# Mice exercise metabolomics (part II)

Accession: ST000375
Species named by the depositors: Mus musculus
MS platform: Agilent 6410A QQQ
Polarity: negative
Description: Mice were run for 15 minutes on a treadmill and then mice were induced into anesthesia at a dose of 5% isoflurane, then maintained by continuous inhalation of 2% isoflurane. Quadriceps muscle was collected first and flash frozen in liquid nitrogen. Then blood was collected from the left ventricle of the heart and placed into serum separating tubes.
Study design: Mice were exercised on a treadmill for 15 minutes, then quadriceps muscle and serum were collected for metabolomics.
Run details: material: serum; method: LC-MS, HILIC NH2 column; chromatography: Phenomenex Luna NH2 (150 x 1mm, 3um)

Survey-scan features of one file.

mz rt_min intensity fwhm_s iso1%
337.900 28.95 7.6e2 16 -
744.954 28.97 8.4e2 54 -
272.886 28.99 2.2e3 8 -
329.100 29.04 8.4e2 20 -
268.157 29.04 8.2e2 10 -
195.040 29.04 7.5e2 13 -
297.826 29.05 8.8e2 19 -
130.997 29.05 7.1e2 24 -
982.995 29.07 1.5e3 89 -
263.060 29.07 9.9e2 12 -
195.909 29.07 7.8e2 15 -
198.958 29.07 7.1e2 22 -
494.973 29.09 9.1e2 20 -
327.020 29.09 7.7e2 32 -
272.888 29.10 2.0e3 10 -
214.919 29.10 1.3e3 18 -
274.059 29.10 8.7e2 8 -
705.992 29.10 6.8e2 177 -
331.106 29.10 6.6e2 13 -
474.845 29.12 8.3e2 86 -
339.037 29.14 1.2e3 42 -
330.980 29.14 1.2e3 29 -
274.885 29.14 8.6e2 22 -
293.183 29.14 7.6e2 13 -
230.992 29.15 8.6e2 11 -
121.033 29.15 7.9e2 18 -
211.935 29.15 6.9e2 33 -
174.959 29.17 1.4e3 64 -
174.062 29.17 8.7e2 27 -
334.149 29.17 7.0e2 31 -
284.271 29.19 7.7e2 74 -
173.959 29.20 1.0e3 9 -
290.909 29.20 6.9e2 27 -
285.102 29.22 2.2e3 38 20
257.820 29.24 7.0e2 9 -
171.142 29.25 1.8e3 55 -
310.905 29.25 1.2e3 65 -
177.046 29.25 1.1e3 43 -
129.095 29.25 1.0e3 53 -
345.092 29.25 7.4e2 4 -
195.813 29.27 1.5e3 7 -
155.951 29.27 7.5e2 28 -
180.995 29.29 8.6e2 29 -
325.024 29.30 1.5e3 73 -
173.963 29.30 1.1e3 17 -
263.061 29.30 8.6e2 14 -
197.812 29.32 1.9e3 40 -
193.058 29.32 1.6e3 57 -
331.106 29.32 7.5e2 27 -
314.912 29.35 1.3e3 7 -
280.987 29.35 1.0e3 86 -
335.905 29.35 9.3e2 27 -
337.900 29.37 1.0e3 19 -
195.041 29.37 7.4e2 23 -
198.956 29.37 7.3e2 36 -
334.153 29.37 6.7e2 15 -
544.967 29.39 8.2e2 63 -
356.997 29.39 7.4e2 52 -
162.844 29.39 7.2e2 18 -
160.845 29.39 7.0e2 17 -
227.205 29.40 2.0e3 126 -
289.913 29.40 9.3e2 43 -
997.015 29.40 9.0e2 131 -
330.086 29.40 7.0e2 41 -
329.097 29.42 6.9e2 13 -
326.030 29.44 9.7e2 18 -
177.044 29.45 1.3e3 9 -
293.185 29.45 9.7e2 9 -
268.159 29.45 6.6e2 5 -
256.239 29.47 1.4e3 72 -
292.894 29.47 1.3e3 41 -
214.918 29.47 1.1e3 44 -
209.071 29.47 1.1e3 62 -
271.092 29.47 6.9e2 10 -
311.914 29.49 9.5e2 40 -
262.069 29.49 7.0e2 10 -
330.922 29.50 2.1e3 211 -
744.954 29.50 1.1e3 106 -
332.919 29.50 9.0e2 30 -
253.024 29.50 7.4e2 6 -
195.909 29.50 6.8e2 25 -
275.114 29.52 7.2e2 10 -
160.847 29.52 7.0e2 4 -
338.899 29.52 7.0e2 30 -
143.111 29.54 1.9e3 41 -
211.067 29.54 6.6e2 20 -
136.939 29.55 1.4e3 97 -
121.035 29.55 9.0e2 28 -
274.889 29.55 6.8e2 18 -
219.849 29.55 6.6e2 26 -
275.109 29.57 7.7e2 15 -
257.930 29.59 1.2e3 15 -
339.039 29.60 1.2e3 16 -
417.075 29.60 1.2e3 110 -
263.058 29.60 1.1e3 17 -
130.996 29.60 1.0e3 35 -
329.094 29.60 8.0e2 10 -
350.863 29.62 6.8e2 17 -
248.046 29.64 1.2e3 21 -
313.911 29.64 8.6e2 16 -
444.976 29.64 7.9e2 21 -
345.091 29.64 7.9e2 27 -
335.909 29.64 7.2e2 22 -
435.084 29.64 6.6e2 40 -
208.075 29.65 2.1e3 67 -
260.925 29.65 7.6e2 47 -
173.960 29.67 1.1e3 11 -
176.898 29.67 7.1e2 10 -
276.937 29.67 6.9e2 25 -
235.184 29.69 1.4e3 23 -
289.914 29.69 9.1e2 6 -
271.088 29.69 7.1e2 18 -
271.162 29.70 9.1e2 13 -
136.894 29.70 7.8e2 26 -
330.979 29.72 1.2e3 27 -
274.055 29.72 1.0e3 36 -
332.917 29.72 9.5e2 39 -
380.980 29.75 7.9e2 78 -
444.984 29.75 7.5e2 23 -
337.900 29.77 7.8e2 16 -
129.096 29.79 8.7e2 12 -
350.862 29.80 9.3e2 28 -
173.958 29.82 9.9e2 7 -
209.070 29.82 9.4e2 9 -
314.909 29.84 1.3e3 38 -
177.042 29.84 1.1e3 6 -
330.974 29.84 1.0e3 6 -
271.161 29.84 8.8e2 21 -
334.147 29.84 7.3e2 12 -
116.929 29.84 7.0e2 11 -
193.056 29.85 1.7e3 19 -
268.904 29.85 9.8e2 19 -
211.063 29.87 7.1e2 7 -
430.977 29.89 6.6e2 81 -
195.814 29.90 1.6e3 46 -
272.885 29.92 1.8e3 6 -
257.926 29.92 1.1e3 14 -
257.822 29.92 6.6e2 8 -
330.982 29.94 1.0e3 11 -
287.914 29.95 1.6e3 27 -
199.174 29.95 1.3e3 19 -
192.074 29.95 7.4e2 7 -
313.911 29.97 8.1e2 15 -
160.844 29.97 8.1e2 41 -
284.268 29.97 6.8e2 17 -
115.080 29.99 1.7e3 58 -
364.892 29.99 1.5e3 14 -
177.045 29.99 1.3e3 12 -
263.060 29.99 1.1e3 12 -
334.154 29.99 7.1e2 6 -
326.031 29.99 7.0e2 18 -
208.074 30.00 1.8e3 9 -
180.995 30.02 9.8e2 17 -
494.972 30.02 8.5e2 69 -
253.018 30.02 7.4e2 14 -
230.991 30.04 9.7e2 69 -
274.882 30.04 7.5e2 11 -
325.020 30.05 1.6e3 6 -
331.922 30.05 6.6e2 15 -
162.843 30.07 8.7e2 48 -
130.996 30.07 8.6e2 18 -
266.153 30.07 7.2e2 6 -
198.957 30.07 7.0e2 86 -
293.180 30.07 6.7e2 31 -
330.975 30.09 8.6e2 17 -
380.977 30.10 8.0e2 40 -
255.828 30.10 6.7e2 17 -
173.963 30.12 9.9e2 18 -
257.930 30.12 9.4e2 8 -
311.912 30.12 8.8e2 22 -
259.925 30.12 7.3e2 9 -
594.965 30.12 6.6e2 115 -
880.022 30.14 6.8e2 28 -
325.026 30.15 1.3e3 9 -
121.032 30.15 9.8e2 42 -
330.927 30.17 2.0e3 10 27
335.910 30.17 8.7e2 6 -
544.973 30.17 7.7e2 8 -
271.090 30.17 7.4e2 47 -
234.009 30.19 9.0e2 18 -
313.916 30.19 8.1e2 11 -
272.886 30.20 1.9e3 52 -
241.220 30.20 9.5e2 31 -
314.906 30.22 1.0e3 11 -
155.953 30.24 7.0e2 14 -
177.044 30.25 1.0e3 45 -
345.096 30.25 9.3e2 28 -
208.076 30.27 1.6e3 12 -
364.893 30.27 1.3e3 20 -
174.958 30.27 1.1e3 73 -
257.929 30.27 9.7e2 17 -
329.926 30.27 7.4e2 55 -
211.933 30.29 9.0e2 14 -
257.924 30.29 8.6e2 8 -
364.889 30.32 1.2e3 11 -
311.911 30.32 8.1e2 29 -
256.239 30.34 1.3e3 46 -
176.896 30.34 7.4e2 19 -
212.933 30.35 7.3e2 13 -
316.065 30.35 6.6e2 31 -
143.112 30.37 2.0e3 18 -
209.938 30.37 1.5e3 48 -
314.909 30.37 1.5e3 74 -
274.058 30.37 1.0e3 9 -
193.057 30.39 1.7e3 27 -
162.842 30.39 7.4e2 18 -
335.904 30.39 6.8e2 66 -
310.907 30.40 9.8e2 25 -
234.926 30.42 2.1e3 59 -
694.958 30.42 1.1e3 255 -
310.903 30.44 9.7e2 31 -
271.162 30.44 9.1e2 18 -
196.906 30.44 8.9e2 12 -
430.975 30.44 8.0e2 37 -
284.272 30.44 7.7e2 8 -
594.961 30.44 7.5e2 16 -
444.980 30.45 7.8e2 18 -
435.085 30.47 6.7e2 42 -
253.019 30.47 6.6e2 27 -
325.025 30.49 1.1e3 6 -
341.035 30.49 7.1e2 23 -
494.971 30.52 7.1e2 72 -
339.037 30.54 1.4e3 109 -
330.083 30.54 8.3e2 21 -
366.889 30.54 6.9e2 44 -
352.860 30.54 6.8e2 87 -
214.918 30.55 1.0e3 22 -
311.916 30.55 7.0e2 9 -
364.891 30.57 9.9e2 10 -
313.909 30.57 6.8e2 14 -
274.055 30.59 1.4e3 56 -
327.019 30.59 7.4e2 42 -
325.023 30.60 1.6e3 67 -
287.915 30.60 1.6e3 29 -
180.993 30.60 9.8e2 34 -
806.993 30.60 8.1e2 12 -
208.073 30.62 1.7e3 34 -
997.012 30.62 1.1e3 90 -
121.032 30.62 9.6e2 38 -
274.884 30.62 7.0e2 44 -
331.922 30.62 6.8e2 27 -
209.937 30.64 1.8e3 84 -
199.808 30.64 1.0e3 94 -
195.038 30.64 7.7e2 14 -
329.095 30.64 7.4e2 16 -
171.143 30.65 1.7e3 10 -
195.814 30.65 1.7e3 33 -
330.973 30.65 1.0e3 12 -
284.269 30.67 7.7e2 29 -
444.980 30.67 7.5e2 19 -
257.926 30.70 1.1e3 19 -
234.006 30.70 9.5e2 23 -
332.919 30.72 1.0e3 36 -
196.905 30.72 9.1e2 19 -
293.180 30.72 6.9e2 32 -
329.099 30.74 9.1e2 9 -
263.057 30.75 1.2e3 31 -
248.048 30.77 1.5e3 41 -
130.995 30.77 9.6e2 9 -
334.148 30.79 6.9e2 17 -
310.906 30.82 1.2e3 18 -
241.218 30.82 8.8e2 44 -
276.932 30.82 8.1e2 15 -
271.086 30.85 8.9e2 13 -
280.987 30.85 8.2e2 11 -
594.965 30.85 7.5e2 44 -
389.025 30.85 6.8e2 33 -
143.113 30.89 1.8e3 6 -
337.902 30.89 8.5e2 51 -
199.174 30.90 1.1e3 50 -
162.841 30.90 8.9e2 30 -
197.810 30.94 2.0e3 96 -
272.888 30.94 1.6e3 7 -
134.899 30.94 1.4e3 10 -
196.908 30.94 8.6e2 25 -
806.994 30.95 8.1e2 14 -
855.978 30.95 7.6e2 96 -
234.002 30.95 7.2e2 9 -
880.019 30.95 6.9e2 20 -
263.060 30.97 1.4e3 12 -
234.924 30.99 1.7e3 8 -
195.812 30.99 1.6e3 14 -
316.070 30.99 6.6e2 8 -
208.071 31.00 1.7e3 8 -
313.912 31.02 7.1e2 7 -
233.926 31.04 2.0e3 12 -
209.069 31.04 1.1e3 21 -
292.894 31.04 1.0e3 82 -
345.093 31.04 1.0e3 54 -
280.982 31.05 9.0e2 9 -
195.907 31.05 7.8e2 14 -
350.861 31.05 7.5e2 37 -
345.087 31.05 7.2e2 12 -
272.885 31.07 1.6e3 33 -
136.938 31.09 1.4e3 56 -
263.056 31.09 1.3e3 14 -
365.033 31.09 8.6e2 36 -
248.045 31.10 1.4e3 26 -
199.170 31.10 9.9e2 10 -
208.075 31.12 1.8e3 23 -
196.904 31.12 8.4e2 31 -
332.921 31.15 7.9e2 6 -
143.109 31.17 1.8e3 14 -
235.185 31.17 1.5e3 83 -
211.934 31.17 7.0e2 58 -
234.925 31.19 2.2e3 18 -
227.203 31.20 1.2e3 44 26
274.058 31.20 1.2e3 9 -
230.989 31.20 1.0e3 78 -
234.007 31.20 8.7e2 22 -
180.994 31.20 8.4e2 9 -
287.914 31.22 1.5e3 51 -
115.080 31.24 2.0e3 40 -
341.034 31.25 7.7e2 46 -
171.141 31.27 1.9e3 144 -
356.997 31.27 8.0e2 10 -
271.089 31.27 7.6e2 13 -
331.924 31.27 6.9e2 11 -
59.016 31.29 1.2e3 59 -
160.843 31.29 9.3e2 26 -
162.843 31.29 7.9e2 38 -
195.036 31.29 6.9e2 12 -
257.927 31.32 1.1e3 53 -
256.237 31.34 1.4e3 11 -
195.814 31.35 1.5e3 13 -
396.865 31.35 8.5e2 58 -
185.155 31.35 6.7e2 12 -
177.044 31.37 1.3e3 48 -
199.171 31.37 1.1e3 42 -
209.069 31.37 9.9e2 26 -
121.033 31.37 8.8e2 16 -
310.908 31.39 7.5e2 12 -
311.912 31.40 8.6e2 54 -
292.891 31.42 9.6e2 10 -
173.960 31.42 8.9e2 93 -
855.978 31.42 7.7e2 26 -
143.111 31.44 1.6e3 18 -
284.266 31.45 8.0e2 13 -
250.043 31.45 8.0e2 24 -
235.182 31.47 1.3e3 15 -
176.049 31.49 2.0e3 13 -
135.975 31.49 9.5e2 40 -
330.976 31.49 9.1e2 28 -
356.997 31.50 8.0e2 60 -
174.957 31.54 1.1e3 26 -
214.916 31.54 1.0e3 56 -
136.893 31.55 9.7e2 39 -
271.159 31.55 8.8e2 38 -
334.149 31.55 6.7e2 25 -
274.054 31.57 1.3e3 33 -
143.109 31.59 1.9e3 28 -
284.270 31.59 7.1e2 32 -
335.903 31.59 7.0e2 81 -
233.926 31.60 2.1e3 38 -
345.087 31.60 1.1e3 15 -
314.906 31.62 1.1e3 18 -
271.089 31.62 7.5e2 9 -
193.056 31.64 2.0e3 56 -
197.812 31.64 2.0e3 12 -
417.076 31.64 1.1e3 120 -
337.900 31.64 6.6e2 24 -
115.077 31.65 2.0e3 28 -
272.885 31.65 1.5e3 25 -
121.032 31.65 9.1e2 12 -
276.932 31.65 6.9e2 16 -
325.021 31.67 1.7e3 16 -
332.916 31.67 1.0e3 55 -
209.066 31.67 1.0e3 12 -
225.079 31.67 7.4e2 15 -
134.896 31.69 1.9e3 56 -
199.806 31.70 1.1e3 41 -
271.085 31.70 9.3e2 14 -
171.143 31.72 1.8e3 17 -
256.240 31.72 1.4e3 67 -
364.893 31.72 1.0e3 12 -
287.914 31.72 9.9e2 11 -
235.184 31.72 9.5e2 13 -
248.046 31.75 1.5e3 29 -
160.845 31.75 8.3e2 35 -
195.035 31.75 8.2e2 15 -
880.024 31.77 9.0e2 9 -
241.218 31.77 8.7e2 21 -
345.093 31.77 8.5e2 15 -
265.149 31.79 1.3e3 9 -
274.052 31.79 1.1e3 8 -
310.904 31.79 8.3e2 31 -
956.243 31.79 6.9e2 10 -
198.956 31.79 6.6e2 9 -
129.094 31.80 1.3e3 56 -
330.977 31.80 1.0e3 14 -
162.839 31.82 1.1e3 11 -
280.984 31.82 1.1e3 18 -
194.907 31.84 2.1e3 17 -
235.181 31.84 1.0e3 5 -
196.908 31.84 9.6e2 27 -
234.004 31.84 9.1e2 43 -
130.995 31.84 7.2e2 9 -
275.105 31.84 7.0e2 7 -
313.909 31.84 6.9e2 49 -
234.924 31.85 1.8e3 20 -
